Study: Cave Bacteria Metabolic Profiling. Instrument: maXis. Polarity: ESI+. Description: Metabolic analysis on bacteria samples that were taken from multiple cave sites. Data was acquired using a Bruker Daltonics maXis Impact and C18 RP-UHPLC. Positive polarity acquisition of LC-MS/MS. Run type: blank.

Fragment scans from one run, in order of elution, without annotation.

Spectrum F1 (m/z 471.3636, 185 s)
#mz	height
137.131	4
140.075	4
158.900	4
211.890	4
245.028	4
304.693	4
414.219	4
439.331	4
469.388	12
471.362	100

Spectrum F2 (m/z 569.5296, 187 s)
#mz	height
99.063	4
113.078	7
117.036	3
131.089	6
313.291	5
317.249	14
331.301	6
551.519	9
552.519	5
569.529	100

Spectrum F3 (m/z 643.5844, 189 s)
#mz	height
121.014	91
137.007	80
153.001	72
155.019	39
171.013	80
311.233	24
373.304	25
391.305	100
393.306	26
643.582	47

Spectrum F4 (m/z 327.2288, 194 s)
#mz	height
130.970	12
149.019	12
165.119	10
216.112	10
231.181	12
239.007	11
253.143	12
312.327	11
325.209	19
327.229	100

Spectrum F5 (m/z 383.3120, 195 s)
#mz	height
95.084	6
109.100	8
149.134	7
163.148	9
178.169	6
190.970	6
214.250	10
215.254	6
364.324	6
383.311	100

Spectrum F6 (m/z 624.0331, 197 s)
#mz	height
331.954	2
393.970	3
413.975	2
455.986	3
475.992	3
477.988	5
540.004	12
558.014	4
622.029	100
624.032	2

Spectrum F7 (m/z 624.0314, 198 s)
#mz	height
331.953	2
393.969	3
413.976	2
455.985	3
475.992	3
477.988	5
540.005	12
558.014	4
622.029	100
624.032	2

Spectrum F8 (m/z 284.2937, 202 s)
#mz	height
105.074	16
134.104	10
149.129	11
149.993	10
190.865	11
212.133	10
242.130	10
268.314	10
282.223	11
284.290	100

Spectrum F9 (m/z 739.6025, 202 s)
#mz	height
237.109	4
381.140	4
381.295	100
381.379	6
382.297	28
383.307	11
433.240	5
463.995	4
470.151	5
664.224	4

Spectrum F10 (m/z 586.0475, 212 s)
#mz	height
381.982	13
413.986	16
455.991	13
475.994	17
519.766	13
558.013	100
583.543	48
583.615	19
584.547	36
586.042	47

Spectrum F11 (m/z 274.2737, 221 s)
#mz	height
107.091	11
111.081	9
135.115	12
135.972	10
173.137	10
173.991	12
230.245	9
231.102	9
258.152	11
274.271	100

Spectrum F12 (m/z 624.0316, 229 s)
#mz	height
393.969	3
413.975	2
415.971	2
455.986	3
475.991	3
477.988	5
540.004	12
558.015	4
622.029	100
624.031	2
